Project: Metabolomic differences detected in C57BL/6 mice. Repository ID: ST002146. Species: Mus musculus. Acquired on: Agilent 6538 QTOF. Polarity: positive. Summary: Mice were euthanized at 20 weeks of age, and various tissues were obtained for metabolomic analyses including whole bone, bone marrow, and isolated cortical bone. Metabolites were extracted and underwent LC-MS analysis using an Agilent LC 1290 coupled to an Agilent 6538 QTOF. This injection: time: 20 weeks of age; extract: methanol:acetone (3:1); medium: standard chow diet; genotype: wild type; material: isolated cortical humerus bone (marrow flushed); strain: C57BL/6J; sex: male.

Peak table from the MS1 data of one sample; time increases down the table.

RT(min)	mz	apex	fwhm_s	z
0.26	566.880	6.4e3	38	-
0.26	204.053	2.2e3	12	-
0.26	200.945	1.9e3	23	-
0.26	268.257	1.8e3	17	-
0.26	337.097	1.4e3	34	-
0.26	340.028	1.4e3	37	-
0.28	107.070	2.4e3	41	-
0.28	274.058	2.4e3	38	-
0.28	227.950	2.3e3	23	-
0.28	349.176	1.9e3	24	-
0.28	166.128	1.7e3	12	-
0.30	135.001	1.0e4	41	-
0.30	430.908	9.1e3	40	-
0.30	161.013	3.1e3	39	-
0.30	146.978	3.0e3	38	-
0.30	128.140	2.5e3	35	-
0.30	126.969	2.4e3	10	-
0.30	245.095	2.1e3	14	-
0.30	152.115	1.8e3	32	-
0.30	311.002	1.7e3	39	-
0.30	198.993	1.6e3	27	-
0.30	200.950	1.3e3	22	-
0.33	261.128	9.0e3	33	-
0.33	362.924	8.2e3	10	-
0.33	256.957	3.6e3	34	-
0.33	312.033	2.2e3	39	-
0.33	141.134	1.6e3	26	-
0.33	178.154	1.5e3	12	-
0.33	171.182	1.5e3	21	-
0.35	138.101	9.4e3	29	-
0.35	231.053	4.9e3	26	-
0.35	298.965	4.2e3	28	-
0.35	139.121	4.1e3	42	-
0.35	190.039	2.8e3	41	-
0.37	291.116	3.5e3	31	-
0.37	216.918	2.7e3	19	-
0.37	213.007	2.7e3	41	-
0.39	130.155	4.9e3	35	-
0.39	268.958	2.9e3	40	-
0.39	104.958	2.3e3	31	-
0.39	282.277	1.5e3	12	-
0.42	164.139	3.3e3	42	-
0.42	298.022	2.3e3	31	-
0.42	269.985	1.9e3	20	-
0.42	165.009	1.8e3	40	-
0.42	303.135	1.6e3	10	-
0.42	719.843	1.4e3	28	-
0.44	906.813	2.6e3	30	-
0.44	213.139	2.0e3	33	-
0.44	323.039	1.5e3	41	-
0.44	296.990	1.5e3	40	-
0.46	151.126	3.1e3	41	-
0.46	203.061	1.7e3	27	-
0.49	231.058	3.7e3	27	-
0.49	131.959	3.1e3	41	-
0.49	291.110	2.7e3	12	-
0.49	160.031	2.5e3	41	-
0.51	162.992	9.3e3	18	1
0.51	118.120	4.2e3	42	-
0.51	319.145	3.1e3	42	-
0.51	431.060	2.7e3	33	-
0.51	174.010	1.3e3	34	-
0.53	217.097	7.2e3	30	1
0.53	176.062	5.6e3	38	-
0.53	175.030	4.9e3	41	-
0.53	245.095	2.4e3	22	-
0.53	331.204	1.7e3	41	-
0.53	515.882	1.5e3	40	-
0.53	502.923	1.3e3	31	-
0.53	610.910	1.3e3	25	-
0.55	184.977	7.3e3	29	-
0.55	188.026	3.2e3	41	-
0.55	702.859	2.8e3	14	-
0.55	204.058	2.5e3	37	-
0.55	233.072	2.4e3	35	-
0.55	479.188	1.4e3	12	-
0.55	583.873	1.3e3	30	-
0.58	126.973	1.5e3	14	-
0.62	132.984	8.5e3	41	-
0.62	284.326	1.6e3	41	-
0.62	203.026	1.6e3	8	-
0.62	365.133	1.4e3	16	-
0.62	174.010	1.3e3	34	-
0.62	608.883	1.3e3	16	-
0.64	255.054	3.9e3	41	-
0.64	254.244	1.5e3	18	-
0.67	295.087	6.8e3	41	-
0.67	189.010	1.6e3	12	-
0.69	289.119	2.5e3	37	-
0.69	213.144	1.7e3	25	-
0.69	177.010	1.6e3	37	-
0.69	163.130	1.5e3	20	-
0.71	217.103	6.6e3	8	-
0.71	305.154	4.3e3	33	-
0.71	104.104	3.1e3	12	-
0.71	106.062	2.4e3	22	-
0.71	126.969	1.7e3	11	-
0.71	369.258	1.7e3	23	-
0.71	317.116	1.3e3	14	-
0.78	212.140	7.8e3	42	-
0.80	198.125	3.1e3	37	-
0.80	192.155	2.8e3	42	-
0.83	708.504	9.8e3	5	-
0.83	667.360	6.8e3	7	-
0.85	710.384	9.6e3	5	-
0.85	576.326	8.0e3	7	-
0.85	585.462	2.9e3	5	-
0.87	341.203	7.7e3	7	-
0.87	629.488	2.4e3	5	-
0.89	387.242	6.9e3	5	-
0.89	421.310	5.8e3	5	1
0.89	549.331	5.7e3	5	-
0.89	403.241	4.5e3	5	-
0.89	500.353	2.5e3	5	-
0.92	567.336	7.6e3	7	-
0.92	360.357	7.3e3	5	-
0.92	263.121	2.0e3	7	-
0.94	324.241	7.7e3	7	-
1.01	358.222	1.0e4	8	-
1.01	505.328	1.0e4	5	-
1.01	686.534	9.9e3	8	-
1.01	813.405	9.8e3	7	-
1.01	442.347	9.7e3	5	-
1.01	542.416	9.4e3	7	-
1.01	454.379	8.4e3	5	-
1.01	440.352	8.0e3	7	-
1.01	197.109	8.0e3	5	-
1.01	853.572	7.7e3	5	-
1.01	226.152	7.5e3	5	-
1.01	699.406	7.2e3	11	-
1.01	132.075	7.2e3	4	-
1.01	673.520	7.1e3	8	-
1.01	730.557	7.0e3	15	-
1.01	397.195	6.9e3	7	-
1.01	105.068	6.8e3	7	-
1.01	690.504	6.6e3	8	-
1.01	295.111	6.5e3	4	-
1.01	229.138	6.1e3	5	-
1.01	164.139	6.1e3	7	-
1.01	128.140	5.8e3	8	-
1.01	166.083	5.8e3	7	-
1.01	212.140	5.6e3	4	-
1.01	536.278	5.2e3	10	-
1.01	387.188	4.9e3	7	-
1.01	359.223	4.8e3	12	-
1.01	384.305	4.7e3	11	-
1.01	176.141	4.3e3	7	-
1.01	464.300	4.3e3	4	-
1.03	142.119	1.0e4	8	-
1.03	409.164	9.9e3	8	-
1.03	716.543	9.2e3	8	-
1.03	702.527	8.5e3	14	-
1.03	184.094	8.4e3	10	-
1.03	762.530	7.8e3	5	-
1.03	457.364	7.3e3	7	-
1.03	240.176	6.4e3	5	-
1.03	111.088	6.3e3	11	-
1.03	547.393	6.0e3	15	-
1.03	789.403	5.3e3	5	-
1.03	167.152	4.4e3	8	-
1.03	259.108	4.2e3	31	-
1.05	505.172	9.9e3	7	-
1.05	371.159	9.5e3	5	-
1.05	495.146	9.3e3	10	-
1.05	859.491	8.5e3	14	-
1.05	549.201	8.1e3	7	-
1.05	357.143	6.1e3	5	-
1.05	466.401	3.3e3	10	-
1.08	867.369	9.8e3	14	1
1.08	305.130	9.8e3	10	-
1.08	121.086	8.9e3	10	-
1.08	264.075	7.5e3	11	-
1.08	314.237	7.0e3	11	-
1.08	751.326	6.7e3	5	-
1.08	741.464	5.7e3	5	-
1.08	156.996	5.3e3	7	-
1.08	497.145	3.7e3	7	-
1.10	735.330	9.7e3	16	-
1.10	778.556	5.4e3	7	-
1.12	106.062	3.7e3	12	-
1.12	731.563	2.5e3	7	-
1.14	340.227	7.2e3	8	-
1.14	399.207	6.9e3	16	-
1.14	606.217	6.8e3	16	-
1.14	744.573	3.5e3	12	-
1.14	139.125	3.5e3	8	-
1.14	253.059	2.9e3	5	-
1.17	354.244	6.3e3	8	-
1.17	607.228	2.6e3	7	-
1.19	236.028	3.9e3	7	-
1.19	703.237	3.6e3	7	-
1.19	788.456	2.9e3	8	-
1.19	476.261	2.9e3	8	-
1.19	541.445	2.8e3	8	-
1.21	442.076	3.4e3	8	-
1.21	379.236	3.3e3	10	-
1.23	752.623	9.6e3	16	1
1.23	755.517	6.6e3	16	-
1.23	384.251	4.0e3	5	-
1.23	107.081	3.5e3	12	-
1.23	263.200	2.7e3	19	-
1.23	458.250	2.6e3	7	-
1.26	760.467	9.9e3	14	-
1.26	775.434	9.7e3	25	1
1.26	375.210	6.8e3	23	-
1.26	441.148	4.7e3	12	-
1.26	420.090	4.1e3	22	-
1.26	209.036	3.8e3	22	-
1.28	557.439	9.7e3	11	-
1.28	584.469	9.3e3	10	1
1.28	598.484	9.1e3	5	-
1.28	391.201	8.4e3	12	-
1.28	411.227	5.1e3	16	-
1.28	601.210	3.5e3	5	-
1.28	784.554	3.2e3	11	-
1.28	299.218	2.8e3	8	-
1.28	176.150	2.7e3	15	-
1.30	232.149	9.7e3	25	-
1.30	433.215	7.8e3	12	-
1.30	328.223	4.8e3	10	-
1.30	246.163	4.5e3	14	-
1.30	615.224	4.3e3	11	-
1.30	395.236	4.0e3	8	-
1.30	435.229	3.8e3	15	-
1.30	431.197	3.2e3	14	-
1.30	448.284	3.1e3	7	-
1.30	186.109	2.9e3	12	-
1.30	132.099	2.9e3	31	-
1.30	425.210	2.8e3	7	-
1.30	659.272	2.5e3	20	-
1.33	640.407	9.6e3	10	-
1.33	409.213	8.8e3	14	-
1.33	310.218	8.6e3	8	-
1.33	152.115	5.9e3	11	-
1.33	735.321	4.8e3	15	-
1.33	655.376	4.8e3	11	-
1.33	629.496	4.4e3	14	-
1.33	656.525	4.4e3	14	-
1.33	774.582	4.4e3	23	-
1.33	548.313	4.2e3	11	-
1.33	469.176	4.1e3	20	-
1.33	643.509	4.0e3	14	-
1.33	117.109	3.9e3	10	-
1.33	926.594	3.7e3	11	-
1.33	500.298	3.6e3	8	-
1.33	302.191	3.6e3	18	-
1.33	502.276	3.3e3	19	-
1.33	154.082	2.9e3	10	-
1.33	546.303	2.8e3	10	-
1.33	193.024	2.6e3	22	-
1.33	388.962	2.4e3	5	-
1.33	788.602	2.0e3	7	-
1.35	326.210	1.0e4	14	-
1.35	572.425	7.2e3	18	1
1.35	528.262	6.8e3	10	-
1.35	142.082	6.0e3	22	-
1.35	218.170	5.9e3	8	-
1.35	760.572	5.2e3	12	-
1.35	157.136	3.9e3	19	-
1.35	675.326	3.8e3	11	-
1.35	511.122	3.6e3	12	-
1.35	407.196	3.6e3	18	-
1.35	485.168	3.5e3	10	-
1.35	220.013	3.4e3	12	-
1.35	196.128	3.2e3	34	-
1.35	492.310	3.1e3	11	-
1.35	746.558	2.4e3	31	-
1.37	436.086	6.5e3	19	-
1.37	852.591	5.7e3	23	1
1.37	372.252	4.4e3	22	-
1.37	831.477	4.4e3	40	-
1.37	222.071	4.3e3	23	-
1.37	673.520	4.2e3	10	-
1.37	700.547	4.0e3	12	-
1.37	315.137	3.3e3	8	-
1.37	251.060	3.1e3	15	-
1.37	323.108	2.8e3	11	-
1.37	166.083	2.4e3	11	-
1.39	311.198	9.7e3	18	-
1.39	114.088	7.9e3	22	-
1.39	699.397	7.1e3	10	-
1.39	206.035	6.0e3	27	-
1.39	162.012	4.1e3	33	-
1.39	687.537	3.2e3	12	-
1.39	818.611	2.6e3	16	-
1.39	517.107	2.5e3	18	-
1.42	370.235	9.8e3	16	1
1.42	210.104	6.9e3	15	-
1.42	264.081	4.7e3	10	-
1.42	253.158	4.5e3	16	-
1.42	617.461	4.4e3	11	-
1.42	474.101	4.1e3	12	-
1.42	238.138	4.0e3	14	-
1.42	802.610	3.9e3	16	-
1.42	158.149	3.6e3	30	-
1.42	434.105	2.9e3	20	-
1.42	529.142	2.6e3	14	-
1.42	150.089	2.6e3	11	-
1.42	536.334	2.5e3	7	-
1.42	254.000	2.3e3	15	-
1.42	317.116	2.2e3	12	-
1.42	305.009	2.2e3	10	-
1.42	790.576	2.1e3	14	-
1.44	458.071	8.1e3	16	-
1.44	416.101	7.6e3	15	-
1.44	269.072	7.0e3	18	-
1.44	489.305	4.7e3	14	-
1.44	680.469	3.8e3	11	-
1.44	532.130	3.8e3	18	-
1.44	220.090	3.3e3	22	-
1.44	456.093	2.9e3	7	-
1.44	229.101	2.7e3	5	-
1.44	637.383	2.6e3	5	-
1.44	744.573	2.4e3	12	-
1.44	896.618	2.2e3	8	-
1.44	144.099	1.9e3	8	-
1.46	303.135	9.9e3	25	-
1.46	230.034	8.8e3	40	-
1.46	591.080	6.6e3	16	-
1.46	716.543	5.7e3	22	1
1.46	609.089	5.1e3	14	-
1.46	498.021	4.6e3	8	-
1.46	494.063	3.1e3	12	-
1.46	442.076	2.5e3	8	-
1.46	703.237	2.2e3	15	-
1.48	553.103	1.0e4	12	1
1.48	748.536	7.6e3	40	1
1.48	403.024	5.6e3	23	-
1.48	706.108	5.5e3	15	-
1.48	808.572	5.0e3	16	-
1.48	569.101	4.5e3	19	-
1.48	539.092	2.9e3	10	-
1.48	720.123	2.6e3	7	-
1.48	496.083	2.5e3	8	-
1.48	760.112	2.3e3	11	-
1.48	613.044	2.1e3	7	-
1.51	347.164	9.6e3	19	-
1.51	854.571	9.1e3	42	1
1.51	765.549	6.8e3	15	-
1.51	781.654	4.9e3	11	-
1.51	857.133	4.3e3	12	-
1.51	741.464	4.1e3	8	-
1.51	343.042	3.2e3	16	-
1.51	550.244	2.7e3	20	-
1.51	875.502	2.6e3	16	-
1.51	216.140	2.4e3	18	-
1.51	769.461	2.0e3	29	-
1.51	704.132	1.8e3	5	-
1.53	257.097	1.0e4	38	-
1.53	743.425	8.8e3	14	1
1.53	341.113	6.1e3	18	-
1.53	284.179	5.1e3	19	-
1.53	740.526	4.5e3	15	-
1.53	476.057	4.2e3	11	-
1.53	742.098	3.5e3	11	-
1.53	620.082	3.2e3	15	-
1.53	681.413	2.6e3	12	-
1.53	667.091	2.0e3	15	-
1.53	842.083	1.8e3	10	-
1.55	783.542	8.8e3	20	-
1.55	469.056	8.7e3	33	-
1.55	661.480	5.2e3	15	-
1.55	273.040	5.1e3	8	-
1.55	763.376	4.2e3	11	-
1.55	849.408	3.4e3	8	-
1.55	552.073	2.6e3	14	-
1.55	424.063	1.7e3	11	-
1.57	414.266	6.2e3	19	-
1.57	242.136	3.9e3	14	-
1.57	240.176	3.8e3	18	-
1.57	231.117	3.5e3	30	-
1.57	623.073	2.3e3	12	-
1.57	447.077	1.9e3	11	-
1.57	674.495	1.9e3	11	-
1.60	226.100	5.3e3	26	-
1.60	707.486	3.8e3	7	-
1.60	354.034	3.5e3	20	-
1.60	721.570	2.5e3	19	-
1.62	532.323	7.3e3	16	-
1.62	425.009	6.8e3	26	-
1.62	291.050	6.2e3	27	-
1.62	508.045	4.1e3	18	-
1.62	105.001	3.3e3	30	-
1.62	576.033	3.1e3	15	-
1.62	309.985	3.0e3	20	-
1.62	513.058	2.9e3	16	-
1.62	259.108	2.6e3	14	-
1.62	557.102	2.6e3	12	-
1.62	195.992	2.0e3	15	-
1.62	847.113	1.8e3	14	-
1.62	228.155	1.5e3	15	-
1.62	422.017	1.5e3	8	-
1.64	401.051	5.3e3	25	-
1.64	785.490	5.2e3	11	-
1.64	246.136	3.4e3	45	-
1.64	117.098	3.2e3	11	-
1.64	358.235	2.6e3	15	-
1.64	372.044	2.5e3	23	-
1.64	295.087	2.1e3	16	-
1.64	784.545	2.0e3	16	-
